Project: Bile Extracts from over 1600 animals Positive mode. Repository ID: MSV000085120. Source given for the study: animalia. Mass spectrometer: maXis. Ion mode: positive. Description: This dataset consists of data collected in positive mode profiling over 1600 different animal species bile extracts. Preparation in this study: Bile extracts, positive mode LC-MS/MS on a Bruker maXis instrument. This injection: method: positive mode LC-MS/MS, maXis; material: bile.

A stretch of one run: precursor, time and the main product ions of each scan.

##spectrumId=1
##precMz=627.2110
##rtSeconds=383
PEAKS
[301.140]=999
[302.143]=191
[349.060]=149

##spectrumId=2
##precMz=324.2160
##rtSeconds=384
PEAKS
[95.051]=61
[149.023]=225
[152.066]=726
[153.071]=572
[169.071]=72
[171.084]=97
[175.017]=95
[187.034]=55
[215.027]=388
[227.094]=41
[228.101]=215
[228.988]=47
[229.068]=41
[229.102]=293
[232.988]=62
[233.036]=999
[251.007]=97
[251.048]=857
[265.071]=56
[297.059]=55
[299.064]=60
[309.040]=54

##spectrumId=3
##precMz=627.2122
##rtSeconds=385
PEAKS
[301.140]=999
[302.144]=162
[349.060]=120

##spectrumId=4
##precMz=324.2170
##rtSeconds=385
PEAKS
[149.026]=110
[152.065]=348
[153.072]=435
[168.061]=98
[169.068]=57
[171.079]=70
[215.029]=287
[227.092]=48
[228.095]=211
[229.106]=87
[233.037]=999
[251.049]=709
[265.056]=102
[309.072]=67

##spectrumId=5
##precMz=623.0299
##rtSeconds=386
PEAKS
[149.027]=71
[204.974]=59
[269.938]=73
[289.944]=65
[290.925]=82
[291.934]=60
[301.139]=754
[327.079]=533
[328.079]=123
[331.954]=90
[349.060]=99
[351.964]=69
[353.949]=68
[393.971]=290
[395.967]=65
[413.980]=144
[415.973]=143
[455.987]=278
[457.984]=60
[475.996]=238
[477.986]=323
[478.983]=65
[520.001]=66
[540.008]=999
[541.006]=117
[558.021]=349
[559.015]=69
[623.032]=777

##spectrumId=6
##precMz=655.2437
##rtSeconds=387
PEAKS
[301.140]=999
[302.143]=170
[377.085]=210

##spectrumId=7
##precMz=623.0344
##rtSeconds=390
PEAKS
[149.023]=65
[269.940]=75
[283.020]=109
[289.944]=87
[290.930]=75
[301.142]=642
[327.079]=248
[328.077]=73
[331.950]=110
[341.305]=61
[344.213]=83
[346.275]=80
[349.063]=84
[351.961]=89
[353.963]=55
[393.971]=220
[395.974]=70
[413.981]=165
[415.972]=125
[455.935]=73
[455.986]=240
[457.988]=65
[475.992]=291
[477.991]=314
[540.008]=999
[541.007]=105
[558.017]=271
[623.033]=867

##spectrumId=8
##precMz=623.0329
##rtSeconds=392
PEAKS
[245.939]=66
[283.016]=150
[287.952]=70
[289.950]=66
[290.925]=52
[291.939]=58
[301.143]=596
[327.078]=232
[329.950]=66
[331.952]=139
[341.308]=57
[349.056]=125
[351.963]=117
[352.945]=62
[353.948]=67
[373.965]=69
[393.973]=280
[413.981]=169
[415.966]=119
[455.983]=220
[457.979]=53
[475.996]=245
[477.989]=399
[478.996]=52
[540.007]=999
[541.007]=148
[558.019]=267
[623.029]=954

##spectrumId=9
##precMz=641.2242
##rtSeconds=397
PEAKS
[245.081]=112
[315.088]=54
[315.155]=999
[315.232]=41
[316.160]=231
[349.062]=73

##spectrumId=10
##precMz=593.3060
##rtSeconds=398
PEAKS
[245.078]=71
[301.140]=592
[302.144]=69
[315.155]=999
[316.161]=220
[471.308]=106

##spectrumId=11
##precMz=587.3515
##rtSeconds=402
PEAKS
[301.140]=999
[302.144]=187
[309.202]=606
[310.208]=117

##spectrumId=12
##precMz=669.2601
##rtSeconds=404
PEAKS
[105.000]=46
[163.155]=44
[184.078]=86
[301.017]=46
[301.074]=64
[301.137]=999
[302.139]=205
[303.146]=72
[304.106]=45
[327.062]=53
[341.194]=84
[341.257]=113
[352.126]=56
[391.101]=611
[392.089]=97
[409.109]=77
[444.382]=48
[477.962]=55
[525.163]=44
[602.318]=51
[622.025]=305
[667.309]=56
[667.338]=97
[667.383]=102

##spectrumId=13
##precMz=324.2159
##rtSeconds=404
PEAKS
[137.125]=41
[138.997]=74
[149.026]=148
[152.063]=367
[153.044]=81
[153.071]=617
[157.008]=62
[168.065]=113
[169.066]=103
[171.080]=72
[174.974]=43
[184.077]=49
[187.041]=71
[202.078]=49
[215.029]=219
[227.082]=57
[228.096]=302
[229.098]=144
[233.039]=999
[251.053]=552
[265.067]=123
[269.045]=56
[280.093]=45
[309.059]=73

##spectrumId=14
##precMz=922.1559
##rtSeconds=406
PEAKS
[301.086]=58
[301.138]=999
[302.144]=197
[303.146]=63
[644.018]=53

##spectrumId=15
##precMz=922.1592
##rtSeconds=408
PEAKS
[135.005]=45
[184.074]=95
[301.078]=50
[301.139]=999
[302.119]=101
[303.142]=41
[644.016]=77

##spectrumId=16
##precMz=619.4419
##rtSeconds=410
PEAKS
[184.037]=60
[184.075]=999
[185.082]=64
[204.972]=50
[248.977]=45
[289.944]=45
[301.145]=46
[329.959]=41
[331.944]=72
[341.200]=53
[351.960]=79
[353.950]=64
[393.968]=137
[413.977]=104
[415.970]=96
[455.991]=132
[457.983]=80
[475.996]=117
[476.983]=40
[477.987]=300
[540.008]=849
[541.008]=59
[558.024]=228
[619.437]=433

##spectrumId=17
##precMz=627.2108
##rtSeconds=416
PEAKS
[301.140]=999
[302.141]=180
[349.059]=172
[350.067]=45

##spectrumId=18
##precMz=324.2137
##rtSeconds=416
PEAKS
[149.025]=85
[152.064]=459
[153.072]=799
[157.093]=83
[168.063]=122
[171.081]=131
[187.034]=89
[207.041]=92
[215.027]=110
[228.095]=249
[229.111]=113
[233.035]=999
[251.044]=815

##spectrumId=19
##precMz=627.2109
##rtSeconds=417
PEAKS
[301.142]=999
[302.148]=161
[349.055]=130
[624.026]=42

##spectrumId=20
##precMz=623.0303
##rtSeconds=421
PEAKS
[184.074]=119
[287.944]=82
[289.942]=68
[290.915]=65
[291.947]=67
[301.140]=226
[331.955]=107
[349.039]=57
[351.963]=89
[353.954]=81
[354.937]=49
[373.971]=68
[393.974]=249
[395.962]=44
[411.985]=47
[413.976]=180
[415.970]=204
[455.987]=214
[457.987]=56
[475.998]=167
[477.908]=51
[477.991]=454
[478.963]=48
[539.915]=75
[540.006]=999
[541.010]=121
[558.022]=296
[623.031]=831

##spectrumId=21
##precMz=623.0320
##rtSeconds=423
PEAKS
[184.077]=121
[204.978]=62
[269.932]=58
[287.950]=59
[289.944]=78
[290.921]=57
[301.144]=186
[329.960]=72
[331.954]=134
[349.065]=57
[351.965]=208
[353.955]=74
[373.960]=63
[393.971]=238
[395.962]=61
[413.985]=117
[415.967]=149
[455.987]=230
[457.985]=95
[475.999]=201
[477.990]=477
[478.983]=93
[540.007]=999
[540.982]=92
[541.011]=111
[558.010]=389
[559.020]=57
[623.033]=943

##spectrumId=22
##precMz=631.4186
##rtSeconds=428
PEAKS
[184.075]=832
[301.140]=999
[302.144]=162
[353.266]=47
[355.224]=63

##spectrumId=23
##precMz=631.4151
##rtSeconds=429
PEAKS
[184.075]=716
[301.141]=999
[302.146]=209
[353.260]=58
[355.219]=97

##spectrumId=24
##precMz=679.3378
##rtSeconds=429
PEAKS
[142.884]=60
[168.068]=68
[184.076]=375
[200.947]=65
[233.059]=56
[233.086]=55
[258.154]=76
[301.136]=107
[332.217]=60
[349.055]=999
[349.189]=53
[350.006]=61
[350.067]=192
[353.269]=850
[354.275]=98
[355.222]=143
[356.245]=75
[401.230]=128
[485.329]=59
[559.297]=54
[618.302]=110
[677.469]=123

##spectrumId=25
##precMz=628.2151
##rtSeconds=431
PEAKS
[301.140]=999
[302.144]=105
[349.054]=96
[349.211]=256

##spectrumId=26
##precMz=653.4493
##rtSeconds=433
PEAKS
[149.005]=51
[158.963]=55
[184.073]=175
[191.039]=51
[195.101]=45
[206.047]=51
[301.102]=57
[301.138]=289
[320.205]=46
[325.204]=269
[325.270]=150
[341.152]=49
[342.093]=50
[349.059]=105
[349.208]=999
[350.217]=164
[351.191]=61
[353.267]=83
[373.252]=68
[374.306]=57
[379.276]=63
[472.328]=63
[472.379]=58
[472.432]=57
[473.407]=56

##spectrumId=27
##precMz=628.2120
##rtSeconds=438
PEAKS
[301.138]=999
[302.107]=71
[302.139]=112
[349.063]=118
[350.308]=46

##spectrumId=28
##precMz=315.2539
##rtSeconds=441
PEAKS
[184.075]=999
[185.074]=64
[236.238]=404
[237.238]=47
[264.269]=162

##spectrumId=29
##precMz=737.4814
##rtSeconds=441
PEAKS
[146.985]=231
[184.073]=72
[187.086]=40
[336.933]=42
[458.324]=52
[464.444]=57
[465.443]=59
[486.428]=999
[487.389]=121
[487.430]=260
[488.427]=61
[610.419]=709
[611.378]=134
[611.422]=436
[612.425]=67
[669.389]=56
[669.498]=461
[670.495]=241
[671.496]=83

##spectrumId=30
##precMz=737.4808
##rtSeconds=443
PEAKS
[146.984]=45
[184.073]=108
[486.425]=294
[487.423]=149
[610.422]=867
[611.418]=227
[612.442]=96
[669.494]=999
[670.414]=60
[670.493]=367
[671.501]=89

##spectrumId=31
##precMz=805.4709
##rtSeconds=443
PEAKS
[135.003]=46
[146.989]=107
[184.073]=999
[185.084]=66
[224.241]=45
[226.942]=46
[236.228]=87
[236.249]=70
[252.274]=52
[264.217]=64
[264.267]=412
[265.275]=160
[282.278]=56
[301.140]=52
[446.435]=66
[464.452]=126
[486.429]=648
[487.435]=103
[488.419]=44
[610.317]=62
[610.422]=466
[611.403]=129
[624.577]=57
[669.439]=101
[669.499]=367
[670.442]=68
[670.490]=223
[671.475]=91

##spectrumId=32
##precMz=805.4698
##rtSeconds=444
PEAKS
[146.983]=119
[184.075]=999
[185.062]=66
[185.091]=85
[236.226]=53
[252.279]=80
[259.005]=66
[264.274]=345
[265.260]=80
[282.278]=91
[301.153]=71
[327.031]=52
[464.444]=297
[465.448]=85
[486.385]=89
[486.429]=385
[487.426]=107
[488.435]=72
[610.418]=592
[611.374]=104
[611.425]=203
[612.419]=68
[624.526]=90
[624.578]=108
[669.505]=350
[670.493]=182
[748.562]=108
[750.542]=51

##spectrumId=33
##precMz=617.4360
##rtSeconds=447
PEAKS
[135.002]=252
[161.139]=154
[173.135]=142
[184.077]=363
[187.151]=132
[289.946]=266
[301.138]=999
[302.153]=359
[331.940]=154
[335.234]=156
[339.290]=160
[351.966]=148
[353.950]=144
[393.976]=183
[455.981]=215
[477.988]=179
[539.999]=546
[558.008]=402

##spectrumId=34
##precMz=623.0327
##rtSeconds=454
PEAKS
[168.001]=67
[184.073]=54
[206.976]=65
[287.950]=49
[289.947]=97
[290.934]=99
[301.139]=171
[311.947]=52
[329.950]=76
[331.958]=185
[349.967]=51
[351.964]=82
[352.940]=59
[373.961]=50
[393.973]=254
[394.972]=53
[413.971]=156
[415.972]=176
[416.959]=47
[455.989]=237
[475.998]=163
[477.988]=341
[493.988]=55
[539.888]=85
[540.008]=999
[541.008]=136
[558.014]=310
[623.029]=781

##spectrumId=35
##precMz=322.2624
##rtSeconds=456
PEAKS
[149.135]=49
[153.132]=41
[184.074]=999
[185.079]=62
[236.235]=63
[250.257]=230
[251.256]=52
[264.233]=60
[264.261]=142
[266.278]=50

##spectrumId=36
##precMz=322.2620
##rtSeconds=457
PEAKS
[124.989]=42
[184.076]=999
[185.078]=86
[236.239]=68
[250.254]=276
[251.256]=65
[264.270]=167

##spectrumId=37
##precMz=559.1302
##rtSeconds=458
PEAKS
[165.108]=5
[184.071]=5
[207.003]=5
[223.059]=12
[225.048]=22
[226.043]=8
[227.037]=13
[238.076]=7
[253.190]=5
[255.214]=5
[256.276]=5
[285.015]=14
[287.015]=9
[299.024]=10
[301.053]=15
[341.241]=7
[357.070]=9
[358.056]=8
[359.067]=7
[463.241]=5
[467.143]=5
[559.130]=999

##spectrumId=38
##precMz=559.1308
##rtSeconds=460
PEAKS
[95.085]=44
[135.000]=23
[143.089]=19
[171.088]=21
[205.129]=18
[209.028]=17
[223.056]=39
[224.068]=25
[225.040]=17
[231.181]=19
[241.148]=18
[253.196]=27
[271.199]=22
[302.134]=17
[303.057]=18
[341.239]=21
[356.066]=18
[357.055]=32
[359.255]=30
[382.289]=22
[416.257]=20
[466.266]=17
[504.304]=21
[559.131]=999

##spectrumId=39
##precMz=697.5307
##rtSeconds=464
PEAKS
[98.991]=63
[146.982]=303
[184.073]=999
[185.078]=95
[186.081]=99
[204.087]=133
[206.061]=60
[226.948]=49
[264.268]=125
[265.266]=51
[273.177]=49
[301.150]=70
[492.477]=70
[512.283]=90
[512.392]=101
[512.436]=283
[513.449]=167
[514.382]=66
[514.452]=323
[515.466]=197
[516.475]=61
[636.351]=69
[636.429]=162
[637.435]=90
[638.444]=220
[639.464]=91
[640.437]=50
[695.501]=115

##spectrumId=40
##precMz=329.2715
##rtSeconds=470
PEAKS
[125.000]=85
[153.064]=68
[154.068]=56
[184.075]=999
[186.080]=51
[233.034]=141
[234.045]=94
[250.252]=137
[251.015]=46
[251.047]=97
[264.267]=537
[265.271]=96
[327.080]=524

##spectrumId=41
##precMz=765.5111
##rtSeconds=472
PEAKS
[146.985]=273
[184.076]=210
[474.454]=41
[514.458]=999
[515.460]=322
[516.466]=46
[638.349]=99
[638.452]=831
[639.451]=358
[640.449]=72
[697.525]=599
[698.526]=246
[699.523]=64

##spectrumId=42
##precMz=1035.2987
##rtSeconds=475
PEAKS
[638.450]=181
[639.452]=77
[697.524]=999
[698.527]=449
[699.529]=112

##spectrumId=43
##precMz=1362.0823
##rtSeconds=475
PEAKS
[184.075]=999
[185.076]=52
[675.542]=804
[676.546]=375
[677.555]=109
[697.525]=570
[698.531]=217
[699.534]=42
[1350.087]=145
[1351.089]=128
[1352.109]=67

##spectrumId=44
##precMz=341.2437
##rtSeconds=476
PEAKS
[98.991]=42
[125.003]=122
[184.075]=999
[185.078]=171
[186.079]=53
[264.267]=414
[265.272]=268

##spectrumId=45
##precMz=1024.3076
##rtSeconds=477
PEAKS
[184.074]=999
[185.078]=59
[638.453]=99
[675.543]=419
[676.545]=170
[697.523]=497
[698.527]=220
[699.526]=45

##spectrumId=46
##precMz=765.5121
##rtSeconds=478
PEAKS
[146.982]=136
[184.077]=196
[474.457]=57
[514.456]=836
[515.378]=63
[515.461]=367
[516.460]=89
[638.448]=999
[639.453]=376
[640.456]=78
[697.522]=566
[698.528]=295
[699.536]=85

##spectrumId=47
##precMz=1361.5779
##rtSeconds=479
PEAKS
[184.074]=999
[185.076]=89
[638.442]=65
[639.445]=40
[675.407]=78
[675.544]=783
[676.550]=393
[677.542]=93
[697.526]=841
[698.377]=41
[698.523]=368
[699.537]=102
[700.532]=68
[858.613]=43
[1349.935]=42
[1350.083]=114
[1351.096]=127
[1352.095]=79

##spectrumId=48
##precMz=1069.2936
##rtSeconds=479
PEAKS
[638.457]=161
[639.464]=71
[697.523]=999
[698.524]=436
[699.491]=64
[699.532]=85

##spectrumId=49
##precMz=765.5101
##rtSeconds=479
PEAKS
[146.985]=272
[184.076]=221
[474.463]=41
[492.474]=48
[514.368]=114
[514.458]=999
[515.460]=376
[516.469]=52
[638.335]=67
[638.448]=918
[639.458]=235
[640.445]=66
[697.461]=133
[697.524]=591
[698.523]=235
[709.521]=42

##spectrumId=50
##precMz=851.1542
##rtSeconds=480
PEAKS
[184.075]=174
[514.459]=145
[515.460]=46
[638.353]=53
[638.450]=352
[639.458]=145
[697.524]=999
[698.523]=438
[699.530]=94

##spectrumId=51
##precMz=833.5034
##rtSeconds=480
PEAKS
[146.984]=96
[184.074]=999
[185.078]=89
[514.458]=305
[515.456]=99
[638.453]=433
[639.459]=163
[697.419]=40
[697.526]=310
[698.524]=152
